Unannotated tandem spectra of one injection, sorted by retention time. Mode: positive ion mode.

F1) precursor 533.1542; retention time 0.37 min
363.0952		9
363.0599		5
362.0966		100
353.0907		39
344.0855		13
321.0482		14
281.0699		28
279.0387		10
272.0641		45
263.0594		27
261.0272		8
200.0447		22
191.0391		36
182.0332		16

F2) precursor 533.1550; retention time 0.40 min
381.0712		4
363.1021		5
362.0958		100
353.0907		40
344.0842		13
332.0894		4
323.0811		6
321.0491		16
281.0712		16
279.0384		11
273.0666		4
272.0655		39
263.0601		26
261.0274		11
242.0541		5
200.0437		27
191.0388		36
182.0339		13

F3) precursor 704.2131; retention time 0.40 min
366.1085		7
365.1050		100
362.0959		29
353.0895		5
325.1121		6
163.0600		14
145.0491		5

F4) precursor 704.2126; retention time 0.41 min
366.1084		6
365.1050		100
362.0964		30
353.0900		5
325.1126		5
163.0601		15
145.0495		5

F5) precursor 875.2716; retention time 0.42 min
533.6542		5
533.1547		12
363.0995		8
362.0968		100
353.0909		4

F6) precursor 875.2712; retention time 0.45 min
533.6544		7
533.1531		13
363.0989		8
362.0966		100

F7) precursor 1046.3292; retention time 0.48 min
534.1554		5
533.6542		15
533.1517		36
365.1054		15
363.0984		6
362.0964		100
343.1227		4
325.1117		4

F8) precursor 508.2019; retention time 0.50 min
365.1065		15
167.0897		7
166.0861		65
149.0603		12
145.0509		4
131.0499		6
121.0853		13
120.0810		100
103.0535		5

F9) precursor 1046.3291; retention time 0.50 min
534.1569		7
533.6569		16
533.1544		39
365.1068		15
363.0964		8
362.0968		100
343.1257		4
325.1109		6
163.0622		5

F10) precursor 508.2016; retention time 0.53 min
365.1106		26
279.0346		5
276.9986		6
272.0653		7
182.0297		6
167.0899		5
166.0856		70
163.0626		5
149.0603		5
121.0858		9
120.1199		5
120.0802		100

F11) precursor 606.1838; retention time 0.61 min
503.2405		7
447.0323		6
435.5120		5
435.1260		16
365.1023		16
364.0885		7
363.1075		9
362.0978		100
353.0880		17
321.0449		7
302.0769		6
282.0732		7
281.0693		10
279.0396		11
272.0680		24
266.0809		6
264.0652		39
263.0559		11
262.0865		5
191.0347		8
182.0308		7
123.0224		9

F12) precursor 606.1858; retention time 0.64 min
435.1262		32
389.1252		8
365.1048		24
363.1070		12
362.0952		100
344.0872		22
329.0559		6
321.1612		9
281.0688		14
279.0400		9
275.0418		7
274.0725		9
273.0673		10
272.0667		34
265.0756		9
264.0675		32
263.0654		7
234.0922		7
200.0418		16
191.0397		20
127.1538		9
119.0199		7

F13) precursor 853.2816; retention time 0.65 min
513.1660		5
512.1663		18
511.1633		100
365.1059		11
204.0864		17

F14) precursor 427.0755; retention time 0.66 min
321.0517		7
297.0443		9
280.0474		11
279.0411		100
262.0301		16
261.0280		88
237.0318		6
219.0194		13
201.0057		21
199.0139		8
191.0392		14
190.0123		6
189.0083		19
182.9931		6
179.0201		7
177.0056		7
161.0119		6
158.9976		9
143.0322		8
128.9639		6
124.9878		6
98.9702		7

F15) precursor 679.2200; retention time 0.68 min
508.1570		4
435.1256		10
367.1089		5
366.1114		15
365.1066		100
364.1055		5
363.1057		7
362.0980		8
337.1043		11
272.0656		4

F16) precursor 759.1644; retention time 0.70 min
604.1412		10
603.1478		42
543.1108		11
484.1011		15
483.1037		100
455.1066		7
437.0530		22
436.0803		7
435.0575		41
419.0450		16
417.0446		46
393.0605		7
365.1055		12
362.0896		11
337.0235		8
322.0511		7
321.0508		64
280.0404		8
279.0406		39
274.0927		8
261.0264		29
168.0683		8

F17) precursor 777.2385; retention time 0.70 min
483.1065		8
436.1238		8
435.1219		100
435.0273		6
433.0210		52
415.0190		9
398.0385		7
397.0461		25
365.1074		15
362.0963		68
353.0850		11
338.0189		12
337.0284		11
296.0270		6
295.0188		7
281.0662		11
276.9982		7
273.0690		11
264.0787		7
264.0545		6
263.0575		7
200.0398		6

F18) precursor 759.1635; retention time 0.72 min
604.1407		10
603.1500		58
543.1279		10
541.0934		6
483.1040		100
463.9837		7
441.0841		11
437.0536		13
436.0622		9
435.0581		23
419.0409		19
417.0487		47
393.0705		10
370.0301		6
366.1622		8
333.0517		8
325.9877		9
321.0534		46
297.0490		8
279.0415		58
261.0268		19
163.0658		7

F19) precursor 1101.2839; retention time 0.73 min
762.1572		5
761.1622		14
760.1756		8
759.1619		46
723.1998		23
607.1631		6
604.1543		12
603.1450		100
552.1470		7
544.0874		7
543.1485		7
533.6520		5
484.1449		6
484.1152		7
483.0977		25
437.0491		6
435.0568		24
419.0473		7
417.0437		12
365.1011		12
325.1221		7
321.0507		8

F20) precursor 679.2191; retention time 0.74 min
544.0867		5
435.1436		8
383.1100		5
366.1062		11
365.1062		100
362.0925		18
353.0924		4
350.9236		6
337.1030		26
321.0401		6
281.0806		6
274.0508		5
264.0614		6
261.0171		8
210.9655		4

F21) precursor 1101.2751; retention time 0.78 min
762.1564		6
761.1593		11
760.1720		13
759.1620		28
736.2479		7
723.1934		17
686.0948		6
663.1821		8
641.0947		6
604.1495		22
603.1410		100
539.0829		7
533.5825		6
487.1107		8
483.0986		35
437.0588		7
435.0600		21
419.0442		9
418.0481		8
417.0438		11
365.1055		31
279.0320		6

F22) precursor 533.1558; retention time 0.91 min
460.0117		9
381.0707		9
363.0907		8
362.0983		100
353.0912		40
344.0886		15
332.0832		7
321.0527		13
281.0760		23
279.0381		26
273.0655		11
272.0659		39
267.0363		7
263.0594		42
261.0346		12
251.0613		12
200.0463		36
191.0368		35
183.0337		8
182.0336		31
167.0239		8
163.0734		11

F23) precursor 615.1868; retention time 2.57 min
338.1065		29
337.1044		100
301.0707		15

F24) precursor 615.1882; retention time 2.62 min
613.1563		6
540.8867		5
533.8994		6
500.8383		5
452.9629		4
447.0456		5
424.9781		4
419.4281		5
415.0585		5
414.2401		5
407.0748		6
381.9683		7
380.0127		6
366.0504		6
364.4516		7
338.1033		21
337.1859		5
337.1051		100
301.0735		20
279.0915		7

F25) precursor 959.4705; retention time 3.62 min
859.3956		4
858.8981		4
858.3857		7
500.2388		5
385.2483		10
288.1837		7
287.1788		24
286.1759		100
211.1434		23
189.1241		11
183.1480		21

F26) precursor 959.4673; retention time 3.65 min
859.1762		5
858.8960		7
858.3982		5
830.1351		5
788.1198		6
414.8819		4
287.1825		16
286.1771		100
284.1598		4
211.1440		17
197.1286		6
189.1220		9
184.1487		9
183.2008		4
183.1487		21

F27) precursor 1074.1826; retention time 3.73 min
1067.6829		4
979.7965		5
979.4574		8
946.4219		5
940.4482		4
908.0756		5
869.4195		5
864.1125		5
845.3904		4
775.7027		5
775.3344		8
565.5522		4
353.2334		5
287.1754		12
286.1782		100
212.1423		4
211.1483		10
187.1447		5
186.0992		4
183.1481		22
96.0461		5
84.0439		5

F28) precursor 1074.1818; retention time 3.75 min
979.4268		14
979.1400		13
946.4338		9
940.4338		11
904.8718		8
893.1930		6
833.1505		9
775.3104		11
623.7513		7
462.2485		7
428.1989		7
385.2516		8
287.1800		17
286.1792		100
284.1600		7
238.0776		8
211.1435		18
194.1115		7
189.1176		7
184.1496		10
183.1469		33
86.0980		9

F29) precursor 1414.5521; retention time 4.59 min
1414.5671		78
1361.7660		29
1361.5007		19
1361.2675		22
1143.6530		24
893.5208		21
862.4704		21
787.4445		16
784.9332		15
552.3105		35
454.2493		17
423.3034		31
395.2996		23
354.1774		24
311.2138		22
310.2111		100
226.1165		24
213.1577		54
211.1410		27
185.1639		17
184.1569		26
183.1475		54

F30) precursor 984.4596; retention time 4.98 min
729.4206		18
663.4175		17
624.3680		22
511.2865		17
453.2498		16
436.2585		18
354.1743		15
327.1697		14
323.1745		15
280.1646		14
261.1215		13
245.1284		16
242.1502		13
226.1181		100
211.1426		22
209.0929		13
198.1269		19
183.1488		32
169.1365		18
129.1039		21
115.0898		17
86.0987		13

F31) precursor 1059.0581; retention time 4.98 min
625.3650		14
624.3638		14
511.2780		20
470.2427		23
459.2209		15
436.2537		33
408.2211		19
354.1841		21
323.1696		15
268.1683		20
260.1075		14
226.1187		100
211.1427		34
200.1374		15
198.1233		24
183.1481		55
169.1322		16
138.0553		20
129.1022		22
110.0738		15
101.0725		15
86.0983		22

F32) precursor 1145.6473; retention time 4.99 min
697.3630		19
624.3715		32
598.2901		18
533.3040		17
511.2870		21
507.2223		16
474.2574		17
436.2562		26
356.1914		16
340.1896		17
339.1996		16
305.1584		17
282.1796		20
260.1056		16
245.1315		21
226.1551		22
226.1167		100
211.1434		46
198.1267		19
184.1493		15
183.1512		52
126.0581		16

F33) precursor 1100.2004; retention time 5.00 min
889.5291		17
698.3785		21
578.2880		18
511.2968		17
480.3143		24
470.2430		20
453.2476		23
436.2526		29
425.2496		19
410.2389		22
354.1761		26
342.1799		18
340.2013		18
340.1608		22
323.1691		36
282.1788		19
240.1768		17
226.1215		100
211.1427		53
204.0865		22
199.1397		23
183.1502		44

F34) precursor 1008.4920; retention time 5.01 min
889.5309		15
716.3741		14
624.3726		21
578.2919		15
552.3208		15
511.2863		14
470.2394		14
453.2454		28
436.2558		26
354.1797		17
340.1884		16
323.1691		19
227.1196		19
226.1182		100
217.1342		21
211.1437		38
198.1221		23
183.1486		59
169.1333		24
136.0747		19
120.0861		13
110.0717		15

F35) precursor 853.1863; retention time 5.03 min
698.3488		15
598.3002		15
578.2917		17
507.2211		17
471.2475		16
436.2517		38
354.1750		27
339.2043		18
323.1719		29
261.1211		17
227.1218		18
227.1031		17
226.1518		16
226.1191		100
211.1437		39
199.1097		19
198.1230		23
183.1502		54
169.1316		21
169.0980		14
136.0757		21
120.0801		33

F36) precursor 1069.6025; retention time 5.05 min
1059.6174		29
753.4420		19
640.3718		22
624.3733		23
598.3000		27
583.8434		18
511.2880		20
507.2267		19
470.2407		27
453.2378		23
436.2583		24
354.1737		22
327.1682		24
323.1729		32
309.1560		20
227.1207		21
226.1189		100
211.1434		36
198.1235		24
183.1486		58
169.1334		17
110.0730		21

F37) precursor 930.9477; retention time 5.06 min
698.3686		15
624.3716		20
572.3259		14
511.2950		16
453.2450		26
436.2562		25
354.1751		22
340.1841		14
327.1669		14
323.1735		27
282.1834		18
245.1274		22
226.1547		21
226.1185		100
217.1328		21
211.1447		41
209.0900		19
199.1064		19
198.1284		18
183.1494		44
169.1000		14
101.0718		15

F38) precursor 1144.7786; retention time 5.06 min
890.5456		14
679.4207		14
624.3813		17
598.2982		22
511.2894		16
448.2290		13
436.2555		24
410.2350		26
354.1796		24
340.1787		14
323.1696		18
294.1921		13
268.1628		24
227.1181		25
226.1578		17
226.1193		100
217.1348		28
211.1423		67
198.1238		21
183.1509		44
169.1351		27
169.0963		26

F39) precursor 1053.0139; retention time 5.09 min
862.4861		29
572.3306		23
566.3249		23
550.3357		23
480.3100		20
453.2430		21
452.2852		21
436.2497		28
410.2391		23
354.1787		34
323.1726		28
282.1819		19
268.1650		19
261.1230		19
252.1054		21
233.1273		33
227.1264		19
226.1191		97
211.1441		100
183.1509		36
169.0942		20
136.0771		19

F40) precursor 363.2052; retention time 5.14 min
255.1113		12
238.1045		13
237.1008		100
219.0892		19
201.0776		5
183.0679		14

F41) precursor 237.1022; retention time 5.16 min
237.1009		100
219.0894		29
201.0786		11
183.0689		7
178.1250		7
166.9848		4
162.0980		4
150.1260		3
149.0128		4
115.0079		5
109.0022		3
82.9805		4

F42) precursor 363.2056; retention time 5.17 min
256.1158		5
255.1083		18
250.0741		6
247.0982		5
243.0904		6
241.9582		6
240.0170		5
238.1039		7
237.1010		100
232.9319		5
219.9169		6
219.0909		14
217.9745		6
216.9200		6
215.0241		7
201.0829		11
191.0603		6
186.0641		6
183.0669		8
164.0693		5
159.9550		6
113.0606		7

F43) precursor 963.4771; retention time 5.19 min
716.3577		16
598.3068		15
473.2374		18
453.2394		23
367.2351		17
340.1651		17
323.1686		14
318.1434		15
280.1711		17
257.1261		14
243.1467		14
227.1158		24
226.1519		15
226.1191		100
217.1364		22
211.1443		57
200.1359		17
198.1216		20
183.1477		48
136.0773		36
115.0855		18
84.0461		23

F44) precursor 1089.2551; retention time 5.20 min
862.4698		18
697.3803		17
624.3751		24
511.2910		27
470.2361		17
453.2434		18
436.2558		30
399.2242		27
381.2135		22
371.2263		23
354.1744		22
339.1989		22
327.1694		30
323.1690		29
286.1390		48
282.1802		19
268.1278		38
226.1186		100
211.1428		48
184.1512		20
183.1513		41
183.1106		20

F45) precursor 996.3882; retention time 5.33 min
624.3674		33
552.2990		25
453.2487		38
436.2491		65
415.2508		28
367.2332		27
354.1732		65
339.2046		26
323.1710		45
308.1920		26
282.1789		26
261.1179		27
245.1283		24
243.1449		23
227.1159		29
226.1197		100
211.1444		90
198.1245		36
183.1476		79
169.1321		37
115.0918		26
110.0736		37

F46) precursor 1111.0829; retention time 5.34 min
685.3647		17
598.2990		21
596.3774		18
578.2988		19
566.3231		17
480.3153		26
436.2547		31
425.2572		20
410.2390		40
367.2262		18
363.1706		27
340.1646		28
324.2291		18
282.1794		30
280.1648		20
268.1660		25
226.1195		100
211.1442		49
198.1226		19
183.1490		59
169.1336		40
101.0696		25

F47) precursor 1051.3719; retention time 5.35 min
624.3758		24
578.3391		17
566.3339		15
511.2881		14
453.2458		14
436.2558		16
410.2366		19
396.2201		15
379.2019		15
363.1652		14
354.1758		23
340.1630		22
323.1733		20
318.1514		14
268.1672		17
261.1222		15
227.1214		19
226.1180		100
217.1370		14
211.1450		29
198.1338		14
183.1484		29

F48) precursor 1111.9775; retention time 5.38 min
911.5013		33
572.3268		18
566.3312		22
511.2858		19
453.2535		29
437.2620		18
436.2520		26
419.2328		18
410.2470		18
340.1644		18
325.2323		18
323.1764		33
245.1285		19
227.1201		24
226.1184		100
212.1465		25
211.1437		40
200.1377		21
197.1374		17
183.1492		43
115.0877		18
101.0741		17

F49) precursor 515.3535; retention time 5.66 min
503.0760		6
437.1189		6
394.9936		6
386.9375		8
385.4758		5
363.9167		6
363.2163		6
346.9769		5
333.1196		5
326.1576		9
320.9794		6
299.0132		7
285.1409		7
273.8028		6
270.1698		15
269.1717		100
269.0507		8
244.9946		7
243.9558		6
242.9379		6
233.0862		6
169.0174		11

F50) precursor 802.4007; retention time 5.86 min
556.2938		8
466.1340		4
430.1125		5
338.2767		32
337.2747		100
286.0694		8
268.0578		6
250.0475		13
221.0387		5
220.0367		26
152.0709		4

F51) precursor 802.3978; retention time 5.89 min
557.3073		9
556.3003		6
338.2742		21
337.2758		100
268.0733		4
250.0477		8
220.0363		18
161.1318		5
122.0582		4

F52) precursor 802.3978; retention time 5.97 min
802.3884		8
766.3811		5
604.3102		4
587.3168		6
586.3109		17
558.3131		8
557.3055		23
556.3021		71
538.2900		19
350.1412		5
338.2795		20
337.2728		100
294.0743		6
220.0389		15
188.0926		7
152.0687		15
140.0685		8
122.0579		5

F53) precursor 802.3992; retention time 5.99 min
767.3856		5
604.3256		10
586.3093		9
558.3107		5
557.3005		24
556.3013		69
539.2889		9
538.2915		16
460.2881		5
350.1413		5
339.2808		7
338.2778		24
337.2743		100
294.0749		8
276.0596		4
220.0370		16
188.0910		12
170.0843		5
152.0708		6
140.0736		6
122.0604		5

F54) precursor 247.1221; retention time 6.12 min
247.1220		100
231.0910		12
229.1101		54
219.1719		9
212.1017		10
212.0600		13
211.1067		20
189.0044		10
185.1362		9
163.0694		8
141.0190		11
117.0126		9
86.9755		9

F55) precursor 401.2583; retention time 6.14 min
283.1392		6
266.1336		10
265.1328		100
249.1560		7
248.1264		7
247.1204		42
247.0873		6
229.1100		17
212.1080		5
211.0999		7

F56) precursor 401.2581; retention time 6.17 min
309.1864		6
304.9616		4
285.0655		4
266.1300		11
265.1335		100
249.1494		5
248.1281		5
247.1201		36
229.1126		11
211.0991		13

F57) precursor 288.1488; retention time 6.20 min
283.1473		6
266.1360		9
265.1327		100
249.1633		5
248.1233		7
247.1220		60
229.1107		9
215.1670		4
215.0578		4
212.1071		5
211.1026		17
201.0385		7
175.9971		5
167.1443		6
165.0383		4
160.9993		5
152.9674		6

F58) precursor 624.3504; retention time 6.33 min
622.0289		100
558.0143		4
540.0060		15

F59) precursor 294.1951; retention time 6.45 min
276.1568		18
275.1536		100
258.1471		8
257.1391		32
251.1381		5
239.1319		19
227.1221		5
223.0479		9
221.1176		5
203.1169		6
167.0236		44
149.0108		31
146.9922		6
134.9964		6
131.0012		42
123.0883		5
112.0307		11
99.0233		5
98.9852		9
96.0866		5
95.0875		17
70.9813		5

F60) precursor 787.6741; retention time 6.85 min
730.3294		6
672.5122		6
605.5456		13
604.5399		18
603.5327		46
602.5241		6
587.7674		9
573.0120		6
560.9983		5
544.3423		10
448.9486		5
367.9750		5
295.1089		7
267.2638		6
263.2386		8
236.9434		5
185.0782		17
184.0744		100
166.9856		8
135.1151		5
109.1088		5
98.9842		5

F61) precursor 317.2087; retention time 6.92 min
311.1803		7
294.1814		5
293.1652		39
277.1562		4
276.1572		16
275.1516		100
257.1420		19
240.1347		6
239.1332		13
174.9964		6
143.0014		6
105.0328		5

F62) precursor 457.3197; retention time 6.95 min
311.1755		5
294.1675		5
293.1638		40
277.1856		5
276.1560		10
275.1524		100
257.1408		17
239.1327		10

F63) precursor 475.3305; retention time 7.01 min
311.1761		4
294.1682		4
293.1622		44
276.1564		11
275.1526		100
257.1400		14
239.1327		8

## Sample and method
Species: Homo sapiens
Acquired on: maXis
This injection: extract: methanol-water (4:1); material: breast milk; clinical group: healthy; method: positive ESI, C18 RP-UPLC, maXis Impact, 10 uL injection
Accession: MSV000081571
